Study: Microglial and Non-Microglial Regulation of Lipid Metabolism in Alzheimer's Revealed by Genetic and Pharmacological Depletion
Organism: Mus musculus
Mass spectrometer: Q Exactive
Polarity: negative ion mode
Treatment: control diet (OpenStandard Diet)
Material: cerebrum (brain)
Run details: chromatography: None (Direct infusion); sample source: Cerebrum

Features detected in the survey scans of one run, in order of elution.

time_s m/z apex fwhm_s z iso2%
90 690.943 7.6e4 2 1 -
90 580.962 7.4e4 2 - -
90 760.946 6.7e4 3 - -
90 984.823 6.5e4 2 - -
90 660.952 6.3e4 3 1 -
90 760.511 6.2e4 2 1 -
90 818.839 5.3e4 2 - -
90 574.955 5.2e4 2 1 -
90 701.510 5.1e4 5 - -
90 567.948 4.9e4 2 - -
90 673.479 4.7e4 2 1 -
90 824.542 4.6e4 3 1 -
90 860.939 4.5e4 2 1 -
90 882.526 4.5e4 2 - -
90 857.465 4.0e4 2 - -
90 740.940 3.7e4 2 - -
90 816.574 3.3e4 5 1 -
90 958.919 3.3e4 4 - -
90 776.940 3.0e4 4 - -
90 710.949 3.0e4 2 - -
90 680.954 2.9e4 2 - -
90 881.516 2.9e4 4 - -
90 842.931 2.8e4 7 - -
90 820.511 2.8e4 2 - -
90 736.483 2.8e4 8 2 -
90 909.547 2.6e4 4 1 -
90 723.494 2.6e4 2 - -
90 703.299 2.6e4 5 - -
90 610.448 2.6e4 2 - -
90 771.392 2.4e4 3 - -
90 674.948 2.3e4 2 - -
90 863.562 2.3e4 5 1 -
90 759.937 2.3e4 3 - -
90 735.476 2.3e4 6 - -
90 630.958 2.3e4 3 - -
90 988.841 2.2e4 7 - -
90 878.601 2.1e4 4 - -
90 748.986 2.1e4 9 - -
90 784.546 2.1e4 5 - -
90 808.511 2.1e4 6 - -
90 663.422 2.1e4 7 - -
90 694.954 2.0e4 5 - -
90 557.334 2.0e4 3 - -
90 904.616 1.9e4 6 - -
90 600.944 1.8e4 5 - -
90 797.531 1.8e4 5 - -
90 810.943 1.7e4 9 - -
90 563.955 1.7e4 3 - -
90 571.349 1.6e4 2 - -
90 769.500 1.6e4 4 - -
90 760.485 1.5e4 6 - -
90 854.846 1.5e4 5 - -
90 993.925 1.5e4 4 - -
90 788.855 1.4e4 7 - -
90 670.957 1.3e4 2 - -
90 732.479 1.2e4 5 - -
90 973.548 7.5e3 6 - -
90 940.925 7.0e3 3 - -
90 822.858 6.2e3 3 - -
91 744.479 9.9e4 2 1 18
91 826.937 8.9e4 2 1 -
91 658.380 8.4e4 2 1 5
91 756.380 6.8e4 2 1 18
91 832.511 5.7e4 2 - -
91 747.515 5.4e4 2 1 -
91 640.946 5.0e4 2 - -
91 558.953 4.7e4 2 - -
91 832.547 3.9e4 5 1 -
91 608.951 3.8e4 2 - -
91 878.495 3.3e4 5 1 -
91 766.536 3.0e4 2 - -
91 865.499 3.0e4 2 - -
91 808.548 2.9e4 5 - -
91 827.455 2.8e4 3 - -
91 804.515 2.6e4 5 - -
91 576.447 2.5e4 2 - -
91 806.931 2.4e4 3 - -
91 887.476 2.3e4 2 - -
91 632.328 2.3e4 5 - -
91 595.438 2.3e4 2 - -
91 814.558 2.3e4 2 - -
91 693.442 2.2e4 3 - -
91 749.993 2.2e4 5 - -
91 573.327 2.1e4 4 - -
91 772.483 2.1e4 3 1 -
91 761.491 2.1e4 4 2 -
91 606.887 2.0e4 2 - -
91 581.422 2.0e4 2 - -
91 758.931 2.0e4 5 - -
91 746.511 2.0e4 5 - -
91 756.471 1.9e4 2 - -
91 830.532 1.9e4 3 - -
91 737.994 1.9e4 7 - -
91 630.375 1.9e4 2 - -
91 841.635 1.8e4 5 - -
91 860.590 1.8e4 3 - -
91 585.396 1.7e4 5 - -
91 741.382 1.7e4 5 - -
91 672.879 1.7e4 3 - -
91 567.533 1.6e4 2 - -
91 723.476 1.6e4 2 - -
91 998.648 1.6e4 3 - -
91 813.548 1.6e4 3 - -
91 667.495 1.6e4 4 - -
91 906.632 1.5e4 3 - -
91 678.906 1.5e4 5 - -
91 578.912 1.5e4 3 - -
91 595.913 1.5e4 2 - -
91 724.986 1.5e4 4 - -
91 567.406 1.5e4 4 - -
91 800.542 1.3e4 6 - -
91 622.956 1.3e4 3 - -
91 774.526 1.3e4 5 - -
91 802.557 1.3e4 6 - -
91 565.518 1.2e4 4 - -
91 689.393 1.2e4 2 - -
91 822.526 1.2e4 3 - -
91 623.468 1.2e4 4 - -
91 806.529 1.1e4 9 - -
91 985.636 1.1e4 3 - -
91 556.948 1.1e4 5 - -
91 788.941 1.1e4 6 - -
91 721.500 1.0e4 3 - -
91 773.993 1.0e4 4 - -
91 607.438 1.0e4 5 - -
91 646.953 9.2e3 7 - -
91 556.965 9.1e3 5 - -
91 717.939 8.9e3 5 - -
91 778.900 8.6e3 5 - -
91 861.547 8.6e3 6 - -
91 796.509 8.2e3 6 - -
91 648.501 7.5e3 5 - -
91 614.464 6.2e3 4 - -
93 889.624 5.1e4 2 - -
93 790.535 3.1e4 7 - -
93 812.543 1.8e4 4 - -
93 605.292 8.1e3 5 - -
93 659.945 9.4e4 2 - -
93 675.939 9.3e4 2 - -
93 590.950 9.1e4 2 - -
93 708.435 8.9e4 2 1 23
93 625.942 8.8e4 2 - -
93 575.946 8.4e4 2 2 -
93 578.273 8.2e4 3 - -
93 626.950 7.9e4 2 - -
93 742.938 7.7e4 2 - -
93 992.922 7.5e4 2 - -
93 792.935 7.5e4 2 1 20
93 558.953 6.7e4 2 - -
93 725.936 6.4e4 2 2 -
93 726.944 6.2e4 2 - -
93 567.948 6.2e4 2 - -
93 560.453 5.9e4 2 2 -
93 591.950 5.6e4 2 2 -
93 565.437 5.6e4 2 1 28
93 775.933 5.3e4 2 - -
93 756.934 4.8e4 2 - -
93 641.946 4.7e4 2 - -
93 566.952 4.3e4 2 - -
93 709.941 4.2e4 5 2 -
93 584.950 4.0e4 2 - -
93 593.449 3.9e4 2 - -
93 973.781 3.9e4 2 1 -
93 870.944 3.8e4 2 - -
93 936.936 3.8e4 2 - -
93 768.955 3.8e4 2 - -
93 825.930 3.7e4 2 - -
93 575.955 3.4e4 2 - -
93 658.938 3.4e4 3 - -
93 617.945 3.3e4 2 - -
93 656.941 3.2e4 2 - -
93 758.931 3.1e4 2 - -
93 609.453 3.1e4 2 - -
93 970.937 3.1e4 2 - -
93 972.832 3.1e4 3 - -
93 808.928 3.0e4 2 1 -
93 836.941 3.0e4 2 - -
93 770.951 2.9e4 2 - -
93 608.284 2.9e4 5 - -
93 687.858 2.8e4 5 - -
93 833.515 2.8e4 2 - -
93 858.925 2.8e4 5 - -
93 620.864 2.7e4 2 - -
93 888.848 2.6e4 2 - -
93 749.492 2.6e4 5 - -
93 650.941 2.5e4 3 - -
93 709.369 2.5e4 3 - -
93 708.935 2.5e4 2 - -
93 674.948 2.4e4 2 - -
93 581.422 2.3e4 2 - -
93 644.957 2.3e4 2 - -
93 660.447 2.3e4 3 - -
93 626.444 2.3e4 5 - -
93 958.767 2.3e4 5 - -
93 908.922 2.2e4 3 - -
93 743.439 2.2e4 2 - -
93 859.521 2.2e4 3 - -
93 984.634 2.2e4 3 - -
93 738.503 2.2e4 4 - -
93 668.961 2.1e4 3 - -
93 611.094 2.1e4 2 - -
93 567.407 2.0e4 4 - -
93 700.937 2.0e4 2 - -
93 735.978 2.0e4 3 - -
93 968.941 1.9e4 2 - -
93 563.955 1.9e4 2 - -
93 658.948 1.9e4 2 - -
93 776.434 1.9e4 3 - -
93 577.454 1.9e4 6 - -
93 702.963 1.9e4 7 - -
93 834.947 1.8e4 3 - -
93 663.949 1.8e4 3 - -
93 794.546 1.8e4 2 1 -
93 934.940 1.7e4 2 - -
93 747.978 1.7e4 6 2 -
93 586.862 1.7e4 5 - -
93 925.923 1.7e4 4 - -
93 975.918 1.6e4 5 - -
93 826.431 1.6e4 3 - -
93 734.953 1.6e4 3 - -
93 793.435 1.6e4 4 2 -
93 724.498 1.6e4 3 - -
93 904.616 1.5e4 4 - -
93 927.934 1.5e4 8 - -
93 568.450 1.5e4 3 - -
93 734.469 1.5e4 2 2 -
93 593.422 1.5e4 5 - -
93 642.448 1.5e4 6 - -
93 770.487 1.5e4 6 - -
93 625.952 1.4e4 5 - -
93 774.939 1.4e4 7 - -
93 588.954 1.4e4 5 - -
93 761.950 1.4e4 3 - -
93 595.914 1.4e4 2 - -
93 608.941 1.4e4 3 - -
93 606.944 1.3e4 3 - -
93 772.986 1.3e4 4 - -
93 559.455 1.3e4 2 - -
93 558.247 1.3e4 3 - -
93 736.949 1.2e4 7 - -
93 615.407 1.2e4 7 - -
93 750.542 1.2e4 4 - -
93 807.932 1.2e4 4 - -
93 617.355 1.2e4 4 - -
93 720.954 1.1e4 4 - -
93 618.446 1.1e4 4 - -
93 645.910 1.1e4 4 - -
93 941.920 1.1e4 5 - -
93 601.950 1.1e4 4 - -
93 703.403 1.1e4 4 - -
93 761.899 1.1e4 5 - -
93 876.428 1.1e4 4 - -
93 683.937 1.0e4 4 - -
93 768.528 1.0e4 2 - -
93 965.849 9.8e3 2 - -
93 563.119 9.7e3 4 - -
93 625.447 9.7e3 3 - -
93 600.294 9.2e3 4 - -
93 704.303 9.1e3 4 - -
93 726.499 9.0e3 7 - -
93 606.962 8.8e3 7 - -
93 750.935 8.8e3 8 - -
93 585.363 8.4e3 10 - -
93 711.902 7.9e3 9 - -
93 653.962 7.8e3 8 - -
93 551.954 7.8e3 3 - -
93 602.969 7.1e3 3 - -
97 642.961 4.0e3 3 - -
98 578.274 7.6e4 2 - -
98 973.782 3.3e4 2 1 40
98 808.549 2.8e4 3 1 -
98 676.442 2.7e4 3 - -
98 794.545 2.5e4 4 - -
98 806.496 2.3e4 4 1 -
98 761.492 2.2e4 4 2 -
98 735.477 2.0e4 4 2 -
98 904.617 1.9e4 4 - -
98 688.948 1.8e4 3 - -
98 559.456 1.8e4 4 - -
98 984.635 1.8e4 4 1 -
98 878.602 1.8e4 4 - -
98 797.532 1.7e4 3 1 -
98 750.543 1.7e4 4 - -
98 910.937 1.6e4 4 - -
98 773.531 1.6e4 4 - -
98 728.904 1.5e4 4 - -
98 886.605 1.4e4 8 - -
98 830.534 1.4e4 4 - -
98 802.559 1.3e4 4 - -
98 772.485 1.3e4 4 2 -
98 587.345 1.3e4 4 - -
98 605.293 1.2e4 4 - -
98 736.950 1.2e4 4 - -
98 860.591 1.1e4 4 - -
98 643.382 1.1e4 4 - -
98 974.830 1.1e4 4 - -
98 940.926 9.8e3 4 - -
98 819.947 9.6e3 4 - -
98 854.495 9.6e3 4 - -
98 796.510 9.6e3 4 - -
98 861.549 9.5e3 4 - -
98 603.965 8.6e3 4 - -
98 853.949 7.5e3 4 - -
99 575.946 1.0e5 3 - -
99 580.962 1.0e5 4 1 -
99 742.939 9.9e4 3 - -
99 848.543 9.8e4 3 1 12
99 626.951 9.6e4 3 - -
99 725.937 9.4e4 3 - -
99 756.381 9.4e4 3 1 -
99 574.955 9.0e4 4 1 -
99 660.953 9.0e4 4 1 -
99 726.945 9.0e4 3 1 -
99 984.825 8.8e4 3 1 -
99 818.840 8.7e4 3 1 -
99 760.946 8.5e4 4 1 -
99 760.512 8.4e4 3 1 31
99 640.947 8.1e4 3 - -
99 558.954 7.7e4 3 - -
99 790.937 7.7e4 3 1 103
99 775.934 7.1e4 3 1 -
99 832.513 6.9e4 3 1 -
99 673.480 6.9e4 3 1 -
99 747.517 6.6e4 2 1 -
99 565.438 6.3e4 3 1 29
99 709.942 6.3e4 3 1 -
99 594.962 6.2e4 3 - -
99 567.949 6.2e4 3 - -
99 860.940 6.2e4 3 1 -
99 824.543 6.1e4 3 1 -
99 882.527 6.0e4 3 - -
99 756.935 5.9e4 3 1 81
99 608.952 5.9e4 3 2 -
99 701.511 5.8e4 3 1 -
99 641.947 5.8e4 3 - -
99 740.941 5.6e4 3 1 -
99 857.466 5.5e4 3 1 -
99 593.449 5.3e4 4 - -
99 643.446 5.3e4 3 - -
99 566.953 5.3e4 3 - -
99 856.929 5.3e4 4 1 68
99 560.454 5.2e4 3 - -
99 724.946 4.9e4 3 - -
99 766.538 4.8e4 2 1 -
99 584.950 4.8e4 3 - -
99 617.946 4.7e4 3 - -
99 586.279 4.6e4 3 - -
99 825.931 4.6e4 3 - -
99 958.920 4.4e4 3 - -
99 680.955 4.4e4 4 1 -
99 610.450 4.3e4 3 - -
99 632.329 4.0e4 3 - -
99 842.932 4.0e4 3 - -
99 832.549 3.9e4 2 1 -
99 708.936 3.9e4 3 - -
99 820.513 3.9e4 2 1 -
99 674.949 3.8e4 3 - -
99 630.958 3.8e4 4 - -
99 644.958 3.7e4 3 - -
99 759.939 3.6e4 3 - -
99 656.942 3.6e4 4 - -
99 827.457 3.6e4 2 1 -
99 723.496 3.6e4 2 - -
99 878.496 3.6e4 3 1 -
99 658.948 3.6e4 3 - -
99 770.952 3.5e4 3 - -
99 768.955 3.4e4 3 - -
99 694.955 3.4e4 4 - -
99 808.930 3.3e4 4 1 -
99 870.945 3.3e4 3 - -
99 875.928 3.3e4 4 1 -
99 660.447 3.3e4 3 - -
99 836.942 3.3e4 3 - -
99 890.930 3.2e4 3 - -
99 942.926 3.2e4 3 - -
99 881.517 3.2e4 3 - -
99 936.937 3.2e4 3 - -
99 592.457 3.2e4 3 - -
99 706.939 3.1e4 3 1 -
99 868.949 3.1e4 3 - -
99 738.505 3.1e4 3 2 -
99 816.575 3.1e4 3 1 -
99 774.544 3.1e4 2 1 -
99 650.942 3.1e4 3 - -
99 667.944 3.1e4 3 - -
99 688.391 3.1e4 3 - -
99 960.934 3.0e4 3 - -
99 571.351 3.0e4 2 - -
99 865.501 3.0e4 3 1 -
99 620.865 3.0e4 3 - -
99 956.922 3.0e4 3 - -
99 743.440 2.9e4 3 - -
99 806.932 2.9e4 4 1 -
99 600.945 2.9e4 3 1 -
99 804.517 2.9e4 3 1 -
99 908.923 2.8e4 3 - -
99 699.495 2.8e4 2 1 -
99 972.832 2.8e4 3 - -
99 776.436 2.8e4 3 2 -
99 626.444 2.7e4 3 1 -
